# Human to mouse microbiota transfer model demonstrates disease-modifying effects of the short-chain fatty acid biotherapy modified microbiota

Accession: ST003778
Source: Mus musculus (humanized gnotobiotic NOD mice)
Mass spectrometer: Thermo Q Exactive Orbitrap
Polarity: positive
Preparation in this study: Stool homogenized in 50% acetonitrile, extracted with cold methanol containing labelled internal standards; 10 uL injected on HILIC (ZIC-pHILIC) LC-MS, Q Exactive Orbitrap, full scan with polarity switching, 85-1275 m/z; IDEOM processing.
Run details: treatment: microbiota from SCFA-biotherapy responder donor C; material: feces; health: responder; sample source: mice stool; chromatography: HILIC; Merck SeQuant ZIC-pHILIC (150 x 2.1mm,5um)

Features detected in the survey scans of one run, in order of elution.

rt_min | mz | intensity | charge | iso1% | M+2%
4.45 | 305.187 | 4.9e6 | - | - | -
4.45 | 603.304 | 4.5e6 | - | - | -
4.45 | 423.363 | 3.7e6 | - | - | -
4.45 | 456.332 | 2.8e6 | - | - | -
4.45 | 439.358 | 2.5e6 | - | - | -
4.45 | 561.330 | 1.7e6 | - | - | -
4.45 | 357.264 | 1.6e6 | - | - | -
4.45 | 407.203 | 1.5e6 | - | - | -
4.45 | 371.243 | 1.3e6 | - | - | -
4.45 | 343.285 | 1.3e6 | - | - | -
4.47 | 455.350 | 3.0e6 | - | - | -
4.47 | 361.295 | 1.8e6 | - | - | -
4.47 | 438.299 | 1.3e6 | - | - | -
4.48 | 440.361 | 1.2e6 | - | - | -
4.48 | 249.149 | 1.1e6 | - | - | -
4.50 | 428.266 | 4.0e6 | - | - | -
4.50 | 624.449 | 1.3e6 | - | - | -
4.50 | 145.123 | 1.1e6 | - | - | -
4.50 | 89.060 | 1.0e6 | - | - | -
4.50 | 416.246 | 1.0e6 | - | - | -
4.51 | 444.297 | 2.0e6 | - | - | -
4.51 | 355.249 | 1.6e6 | - | - | -
4.51 | 342.240 | 1.4e6 | - | - | -
4.53 | 191.092 | 2.3e6 | - | - | -
4.53 | 294.156 | 2.3e6 | - | - | -
4.53 | 519.282 | 1.9e6 | - | - | -
4.53 | 386.254 | 1.5e6 | - | - | -
4.53 | 499.290 | 1.3e6 | - | - | -
4.53 | 265.098 | 1.1e6 | - | - | -
4.53 | 429.206 | 1.1e6 | - | - | -
4.54 | 321.147 | 2.9e6 | - | - | -
4.54 | 442.284 | 2.4e6 | - | - | -
4.54 | 375.274 | 2.1e6 | - | - | -
4.54 | 429.269 | 1.3e6 | - | - | -
4.54 | 373.259 | 1.3e6 | - | - | -
4.56 | 605.315 | 1.2e6 | - | - | -
4.56 | 466.320 | 1.1e6 | - | - | -
4.56 | 402.203 | 1.0e6 | - | - | -
4.57 | 477.272 | 2.5e6 | - | - | -
4.57 | 253.071 | 1.4e6 | - | - | -
4.57 | 390.286 | 1.0e6 | - | - | -
4.59 | 300.202 | 3.0e6 | - | - | -
4.59 | 427.267 | 2.9e6 | - | - | -
4.59 | 377.290 | 1.8e6 | - | - | -
4.59 | 350.124 | 1.3e6 | - | - | -
4.59 | 379.306 | 1.2e6 | - | - | -
4.59 | 430.280 | 1.2e6 | - | - | -
4.59 | 219.139 | 1.1e6 | - | - | -
4.60 | 325.153 | 1.3e6 | - | - | -
4.62 | 943.528 | 2.3e6 | 1 | 73 | -
4.62 | 375.216 | 1.5e6 | - | - | -
4.62 | 395.244 | 1.3e6 | - | - | -
4.63 | 272.114 | 3.5e6 | - | - | -
4.63 | 416.170 | 2.7e6 | 1 | 31 | -
4.63 | 428.302 | 2.0e6 | - | - | -
4.63 | 374.246 | 1.5e6 | - | - | -
4.65 | 400.140 | 4.5e6 | 1 | 23 | -
4.65 | 239.150 | 3.1e6 | - | - | -
4.65 | 402.286 | 2.6e6 | - | - | -
4.65 | 256.176 | 1.9e6 | - | - | -
4.65 | 430.317 | 1.9e6 | - | - | -
4.65 | 604.306 | 1.6e6 | - | - | -
4.65 | 241.071 | 1.4e6 | - | - | -
4.65 | 368.218 | 1.3e6 | - | - | -
4.65 | 332.219 | 1.2e6 | - | - | -
4.65 | 336.145 | 1.0e6 | - | - | -
4.65 | 420.166 | 1.0e6 | - | - | -
4.66 | 621.314 | 5.6e6 | 1 | 38 | -
4.66 | 429.237 | 2.2e6 | - | - | -
4.66 | 448.282 | 1.7e6 | - | - | -
4.66 | 520.281 | 1.6e6 | - | - | -
4.66 | 395.300 | 1.4e6 | - | - | -
4.66 | 354.203 | 1.2e6 | - | - | -
4.68 | 452.313 | 5.1e6 | 1 | 24 | -
4.68 | 291.196 | 4.4e6 | - | - | -
4.68 | 332.182 | 3.7e6 | - | - | -
4.68 | 450.297 | 2.2e6 | - | - | -
4.68 | 388.187 | 2.0e6 | - | - | -
4.68 | 609.328 | 2.0e6 | - | - | -
4.68 | 400.270 | 1.8e6 | - | - | -
4.68 | 376.187 | 1.4e6 | - | - | -
4.68 | 338.174 | 1.4e6 | - | - | -
4.68 | 404.265 | 1.2e6 | - | - | -
4.68 | 298.148 | 1.1e6 | - | - | -
4.68 | 531.220 | 1.1e6 | - | - | -
4.68 | 439.256 | 1.1e6 | - | - | -
4.69 | 277.129 | 5.2e6 | - | - | -
4.69 | 541.267 | 4.0e6 | - | - | -
4.69 | 460.292 | 3.7e6 | - | - | -
4.69 | 468.308 | 3.3e6 | - | - | -
4.69 | 349.259 | 2.9e6 | - | - | -
4.69 | 329.233 | 2.5e6 | - | - | -
4.69 | 425.241 | 2.4e6 | - | - | -
4.69 | 405.218 | 2.4e6 | - | - | -
4.69 | 325.202 | 2.2e6 | - | - | -
4.69 | 343.212 | 2.0e6 | - | - | -
4.69 | 511.256 | 1.9e6 | - | - | -
4.69 | 547.313 | 1.7e6 | - | - | -
4.69 | 404.211 | 1.7e6 | - | - | -
4.69 | 331.249 | 1.7e6 | - | - | -
4.69 | 328.223 | 1.6e6 | - | - | -
4.69 | 339.193 | 1.6e6 | - | - | -
4.69 | 434.257 | 1.6e6 | - | - | -
4.69 | 423.276 | 1.6e6 | - | - | -
4.69 | 397.199 | 1.5e6 | - | - | -
4.69 | 389.204 | 1.5e6 | - | - | -
4.69 | 589.289 | 1.4e6 | - | - | -
4.69 | 611.267 | 1.4e6 | - | - | -
4.69 | 137.096 | 1.4e6 | - | - | -
4.69 | 611.345 | 1.3e6 | - | - | -
4.69 | 380.134 | 1.2e6 | - | - | -
4.69 | 387.238 | 1.2e6 | - | - | -
4.69 | 575.280 | 1.1e6 | - | - | -
4.69 | 292.213 | 1.1e6 | - | - | -
4.69 | 567.281 | 1.0e6 | - | - | -
4.69 | 635.340 | 1.0e6 | - | - | -
4.71 | 347.244 | 4.8e6 | - | - | -
4.71 | 542.272 | 2.6e6 | - | - | -
4.71 | 378.250 | 2.4e6 | - | - | -
4.71 | 650.341 | 1.5e6 | - | - | -
4.71 | 334.178 | 1.4e6 | - | - | -
4.71 | 496.306 | 1.3e6 | - | - | -
4.71 | 249.185 | 1.2e6 | - | - | -
4.72 | 364.270 | 3.9e6 | - | - | -
4.72 | 410.164 | 1.5e6 | - | - | -
4.72 | 318.228 | 1.2e6 | - | - | -
4.72 | 470.230 | 1.1e6 | - | - | -
4.72 | 352.158 | 1.1e6 | - | - | -
4.74 | 452.240 | 1.3e6 | - | - | -
4.75 | 467.251 | 2.4e6 | - | - | -
4.77 | 374.328 | 2.7e6 | - | - | -
4.78 | 537.289 | 1.1e6 | - | - | -
4.80 | 245.227 | 1.1e6 | - | - | -
4.81 | 377.268 | 1.3e6 | - | - | -
4.84 | 535.330 | 3.5e6 | - | - | -
4.84 | 439.358 | 2.5e6 | - | - | -
4.84 | 398.183 | 1.1e6 | - | - | -
4.86 | 212.096 | 2.4e6 | - | - | -
4.86 | 148.097 | 1.1e6 | - | - | -
4.87 | 471.347 | 3.5e6 | - | - | -
4.87 | 480.279 | 2.1e6 | - | - | -
4.87 | 376.223 | 1.5e6 | - | - | -
4.87 | 424.366 | 1.1e6 | - | - | -
4.89 | 586.343 | 3.5e6 | 1 | 35 | -
4.89 | 498.289 | 2.5e6 | - | - | -
4.89 | 473.363 | 2.0e6 | 1 | 44 | -
4.89 | 538.284 | 2.0e6 | - | - | -
4.89 | 357.301 | 1.6e6 | - | - | -
4.89 | 624.448 | 1.2e6 | - | - | -
4.89 | 238.072 | 1.1e6 | - | - | -
4.89 | 476.411 | 1.1e6 | - | - | -
4.89 | 518.350 | 1.0e6 | - | - | -
4.90 | 459.383 | 2.2e6 | - | - | -
4.90 | 310.275 | 1.8e6 | - | - | -
4.90 | 171.113 | 1.4e6 | - | - | -
4.90 | 325.153 | 1.2e6 | - | - | -
4.92 | 516.300 | 4.5e6 | - | - | -
4.92 | 491.374 | 1.7e6 | - | - | -
4.92 | 417.203 | 1.6e6 | - | - | -
4.92 | 425.309 | 1.2e6 | - | - | -
4.93 | 279.172 | 3.6e6 | - | - | -
4.95 | 423.363 | 3.2e6 | - | - | -
4.95 | 455.352 | 2.7e6 | 1 | 37 | -
4.95 | 472.352 | 1.1e6 | - | - | -
4.95 | 508.401 | 1.1e6 | - | - | -
4.96 | 341.170 | 3.9e6 | - | - | -
4.96 | 424.307 | 3.8e6 | - | - | -
4.96 | 180.102 | 2.4e6 | - | - | -
4.96 | 411.239 | 2.1e6 | - | - | -
4.96 | 316.225 | 1.3e6 | - | - | -
4.96 | 524.261 | 1.1e6 | - | - | -
4.96 | 121.065 | 1.0e6 | - | - | -
4.98 | 265.155 | 2.3e6 | - | - | -
4.98 | 363.156 | 1.8e6 | - | - | -
4.98 | 380.219 | 1.4e6 | - | - | -
4.98 | 373.277 | 1.4e6 | - | - | -
4.98 | 368.217 | 1.1e6 | - | - | -
4.99 | 360.157 | 2.3e6 | - | - | -
4.99 | 325.176 | 1.6e6 | - | - | -
4.99 | 367.211 | 1.5e6 | - | - | -
4.99 | 635.341 | 1.5e6 | - | - | -
4.99 | 392.185 | 1.3e6 | - | - | -
4.99 | 239.165 | 1.2e6 | - | - | -
4.99 | 350.208 | 1.0e6 | - | - | -
5.01 | 291.196 | 5.8e6 | 1 | 30 | -
5.01 | 362.173 | 4.0e6 | - | - | -
5.01 | 311.222 | 3.7e6 | - | - | -
5.01 | 336.193 | 3.3e6 | - | - | -
5.01 | 468.308 | 3.2e6 | - | - | -
5.01 | 405.219 | 2.7e6 | - | - | -
5.01 | 294.156 | 2.4e6 | - | - | -
5.01 | 366.203 | 2.2e6 | - | - | -
5.01 | 361.142 | 2.0e6 | - | - | -
5.01 | 360.238 | 1.9e6 | - | - | -
5.01 | 460.291 | 1.8e6 | - | - | -
5.01 | 332.219 | 1.8e6 | - | - | -
5.01 | 349.178 | 1.8e6 | - | - | -
5.01 | 350.174 | 1.8e6 | - | - | -
5.01 | 342.203 | 1.8e6 | - | - | -
5.01 | 369.227 | 1.7e6 | - | - | -
5.01 | 373.199 | 1.7e6 | - | - | -
5.01 | 324.193 | 1.7e6 | - | - | -
5.01 | 400.270 | 1.6e6 | - | - | -
5.01 | 300.180 | 1.6e6 | - | - | -
5.01 | 195.138 | 1.6e6 | - | - | -
5.01 | 444.211 | 1.6e6 | - | - | -
5.01 | 273.184 | 1.5e6 | - | - | -
5.01 | 219.139 | 1.5e6 | - | - | -
5.01 | 409.222 | 1.4e6 | - | - | -
5.01 | 245.150 | 1.4e6 | - | - | -
5.01 | 348.194 | 1.4e6 | - | - | -
5.01 | 249.185 | 1.4e6 | - | - | -
5.01 | 244.155 | 1.3e6 | - | - | -
5.01 | 410.226 | 1.3e6 | - | - | -
5.01 | 379.306 | 1.3e6 | - | - | -
5.01 | 292.213 | 1.3e6 | - | - | -
5.01 | 382.198 | 1.3e6 | - | - | -
5.01 | 299.161 | 1.3e6 | - | - | -
5.01 | 167.107 | 1.2e6 | - | - | -
5.01 | 420.213 | 1.1e6 | - | - | -
5.02 | 327.218 | 4.5e6 | - | - | -
5.02 | 397.199 | 4.2e6 | - | - | -
5.02 | 425.192 | 4.1e6 | - | - | -
5.02 | 358.199 | 4.0e6 | 1 | 33 | -
5.02 | 542.272 | 3.8e6 | - | - | -
5.02 | 251.165 | 3.8e6 | - | - | -
5.02 | 425.240 | 3.7e6 | - | - | -
5.02 | 227.129 | 3.5e6 | - | - | -
5.02 | 191.092 | 3.1e6 | - | - | -
5.02 | 429.235 | 2.9e6 | - | - | -
5.02 | 338.172 | 2.6e6 | - | - | -
5.02 | 209.118 | 2.6e6 | - | - | -
5.02 | 181.086 | 2.6e6 | - | - | -
5.02 | 424.208 | 2.6e6 | - | - | -
5.02 | 345.228 | 2.6e6 | 1 | 35 | -
5.02 | 543.276 | 2.6e6 | - | - | -
5.02 | 446.276 | 2.5e6 | - | - | -
5.02 | 349.259 | 2.4e6 | - | - | -
5.02 | 328.223 | 2.3e6 | - | - | -
5.02 | 302.209 | 2.3e6 | - | - | -
5.02 | 319.166 | 2.3e6 | - | - | -
5.02 | 364.188 | 2.2e6 | - | - | -
5.02 | 365.171 | 2.2e6 | - | - | -
5.02 | 322.178 | 2.0e6 | - | - | -
5.02 | 479.250 | 2.0e6 | - | - | -
5.02 | 410.164 | 2.0e6 | - | - | -
5.02 | 393.227 | 1.9e6 | - | - | -
5.02 | 511.256 | 1.9e6 | - | - | -
5.02 | 611.268 | 1.9e6 | - | - | -
5.02 | 402.286 | 1.9e6 | - | - | -
5.02 | 354.204 | 1.9e6 | - | - | -
5.02 | 348.157 | 1.8e6 | - | - | -
5.02 | 423.225 | 1.8e6 | - | - | -
5.02 | 213.149 | 1.8e6 | - | - | -
5.02 | 328.188 | 1.8e6 | - | - | -
5.02 | 534.294 | 1.8e6 | - | - | -
5.02 | 465.235 | 1.8e6 | - | - | -
5.02 | 343.212 | 1.7e6 | - | - | -
5.02 | 444.260 | 1.7e6 | - | - | -
5.02 | 289.179 | 1.7e6 | - | - | -
5.02 | 378.170 | 1.7e6 | - | - | -
5.02 | 255.159 | 1.7e6 | - | - | -
5.02 | 404.182 | 1.6e6 | - | - | -
5.02 | 310.177 | 1.6e6 | - | - | -
5.02 | 290.197 | 1.6e6 | - | - | -
5.02 | 451.210 | 1.5e6 | - | - | -
5.02 | 398.229 | 1.4e6 | - | - | -
5.02 | 293.124 | 1.4e6 | - | - | -
5.02 | 343.187 | 1.4e6 | - | - | -
5.02 | 407.182 | 1.4e6 | - | - | -
5.02 | 437.194 | 1.4e6 | - | - | -
5.02 | 448.172 | 1.4e6 | - | - | -
5.02 | 275.186 | 1.4e6 | - | - | -
5.02 | 257.176 | 1.3e6 | - | - | -
5.02 | 221.154 | 1.3e6 | - | - | -
5.02 | 313.140 | 1.3e6 | - | - | -
5.02 | 470.230 | 1.3e6 | - | - | -
5.02 | 491.248 | 1.3e6 | - | - | -
5.02 | 496.306 | 1.3e6 | - | - | -
5.02 | 351.192 | 1.3e6 | - | - | -
5.02 | 283.154 | 1.2e6 | - | - | -
5.02 | 301.202 | 1.2e6 | - | - | -
5.02 | 271.167 | 1.2e6 | - | - | -
5.02 | 486.222 | 1.2e6 | - | - | -
5.02 | 281.175 | 1.1e6 | - | - | -
5.02 | 468.213 | 1.1e6 | - | - | -
5.02 | 391.186 | 1.1e6 | - | - | -
5.02 | 605.296 | 1.0e6 | - | - | -
5.02 | 398.255 | 1.0e6 | - | - | -
5.04 | 541.266 | 4.8e6 | - | - | -
5.04 | 364.271 | 4.5e6 | - | - | -
5.04 | 378.249 | 4.1e6 | 1 | 22 | -
5.04 | 415.220 | 3.2e6 | 1 | 32 | -
5.04 | 344.183 | 2.9e6 | - | - | -
5.04 | 389.171 | 2.7e6 | - | - | -
5.04 | 340.188 | 2.4e6 | - | - | -
5.04 | 300.203 | 2.3e6 | - | - | -
5.04 | 361.221 | 2.2e6 | - | - | -
5.04 | 445.232 | 2.1e6 | - | - | -
5.04 | 337.177 | 2.1e6 | - | - | -
5.04 | 359.228 | 2.1e6 | - | - | -
5.04 | 388.187 | 2.1e6 | - | - | -
5.04 | 402.250 | 1.9e6 | - | - | -
5.04 | 280.166 | 1.9e6 | - | - | -
5.04 | 137.096 | 1.8e6 | - | - | -
5.04 | 288.180 | 1.7e6 | - | - | -
5.04 | 347.160 | 1.6e6 | - | - | -
5.04 | 265.166 | 1.5e6 | - | - | -
5.04 | 363.238 | 1.4e6 | - | - | -
5.04 | 273.170 | 1.3e6 | - | - | -
5.04 | 379.188 | 1.3e6 | - | - | -
5.04 | 507.283 | 1.3e6 | - | - | -
5.04 | 410.194 | 1.3e6 | - | - | -
5.04 | 357.182 | 1.2e6 | - | - | -
5.04 | 561.267 | 1.2e6 | - | - | -
5.04 | 368.184 | 1.1e6 | - | - | -
5.04 | 357.205 | 1.1e6 | - | - | -
5.04 | 372.239 | 1.1e6 | - | - | -
5.05 | 326.173 | 5.5e6 | - | - | -
5.05 | 391.210 | 4.6e6 | - | - | -
5.05 | 389.205 | 4.0e6 | - | - | -
5.05 | 518.262 | 3.6e6 | - | - | -
5.05 | 263.141 | 3.6e6 | - | - | -
5.05 | 452.240 | 2.9e6 | - | - | -
5.05 | 535.276 | 2.4e6 | - | - | -
5.05 | 401.205 | 2.4e6 | - | - | -
5.05 | 245.139 | 2.1e6 | - | - | -
5.05 | 367.187 | 2.0e6 | - | - | -
5.05 | 370.169 | 2.0e6 | - | - | -
5.05 | 607.312 | 1.9e6 | - | - | -
5.05 | 409.198 | 1.7e6 | - | - | -
5.05 | 307.166 | 1.7e6 | - | - | -
5.05 | 361.177 | 1.6e6 | - | - | -
5.05 | 438.228 | 1.6e6 | - | - | -
5.05 | 244.202 | 1.5e6 | - | - | -
5.05 | 307.191 | 1.5e6 | - | - | -
5.05 | 495.247 | 1.5e6 | - | - | -
5.05 | 442.199 | 1.5e6 | - | - | -
5.05 | 366.169 | 1.4e6 | - | - | -
5.05 | 393.167 | 1.3e6 | - | - | -
5.05 | 432.214 | 1.2e6 | - | - | -
5.07 | 395.181 | 3.8e6 | - | - | -
5.07 | 431.216 | 2.2e6 | - | - | -
5.07 | 380.265 | 2.2e6 | - | - | -
5.07 | 362.194 | 1.8e6 | - | - | -
5.07 | 453.237 | 1.8e6 | - | - | -
5.07 | 456.213 | 1.3e6 | - | - | -
5.07 | 406.199 | 1.1e6 | - | - | -
5.07 | 504.212 | 1.0e6 | - | - | -
5.08 | 369.165 | 4.5e6 | - | - | -
5.08 | 426.197 | 1.4e6 | - | - | -
5.08 | 253.144 | 1.4e6 | - | - | -
5.08 | 309.182 | 1.3e6 | - | - | -
5.08 | 374.326 | 1.2e6 | - | - | -
5.10 | 408.213 | 2.1e6 | - | - | -
5.10 | 333.145 | 1.5e6 | - | - | -
5.10 | 263.237 | 1.3e6 | - | - | -
5.10 | 480.217 | 1.1e6 | - | - | -
5.11 | 320.162 | 2.0e6 | - | - | -
5.11 | 374.237 | 2.0e6 | - | - | -
5.11 | 232.174 | 1.4e6 | - | - | -
5.11 | 506.279 | 1.2e6 | - | - | -
5.11 | 409.165 | 1.1e6 | - | - | -
5.13 | 269.151 | 2.4e6 | - | - | -
5.13 | 383.192 | 1.9e6 | - | - | -
5.13 | 395.301 | 1.7e6 | - | - | -
5.13 | 324.143 | 1.3e6 | - | - | -
5.14 | 479.215 | 4.6e6 | - | - | -
5.14 | 325.139 | 4.5e6 | - | - | -
5.14 | 296.162 | 2.6e6 | - | - | -
5.14 | 309.158 | 1.9e6 | - | - | -
5.14 | 239.150 | 1.7e6 | - | - | -
5.14 | 442.166 | 1.7e6 | - | - | -
5.14 | 450.177 | 1.1e6 | - | - | -
5.16 | 448.221 | 2.3e6 | - | - | -
5.16 | 394.198 | 2.3e6 | - | - | -
5.16 | 272.161 | 1.5e6 | - | - | -
5.16 | 335.125 | 1.3e6 | - | - | -
5.16 | 271.154 | 1.2e6 | - | - | -
5.17 | 318.167 | 4.4e6 | - | - | -
5.17 | 377.170 | 4.3e6 | - | - | -
5.17 | 222.113 | 2.8e6 | - | - | -
5.17 | 427.219 | 2.2e6 | - | - | -
5.17 | 283.283 | 1.8e6 | - | - | -
5.17 | 232.155 | 1.7e6 | - | - | -
5.17 | 314.172 | 1.5e6 | - | - | -
5.17 | 423.179 | 1.4e6 | - | - | -
5.17 | 275.161 | 1.4e6 | - | - | -
5.17 | 256.176 | 1.3e6 | - | - | -
5.17 | 443.216 | 1.2e6 | - | - | -
5.17 | 512.235 | 1.2e6 | - | - | -
5.19 | 375.189 | 2.5e6 | - | - | -
5.19 | 658.199 | 2.4e6 | - | - | -
5.19 | 312.157 | 1.8e6 | - | - | -
5.19 | 308.150 | 1.8e6 | - | - | -
5.19 | 348.177 | 1.6e6 | - | - | -
5.19 | 421.205 | 1.4e6 | - | - | -
5.19 | 387.189 | 1.3e6 | - | - | -
5.19 | 328.154 | 1.3e6 | - | - | -
5.19 | 381.167 | 1.2e6 | - | - | -
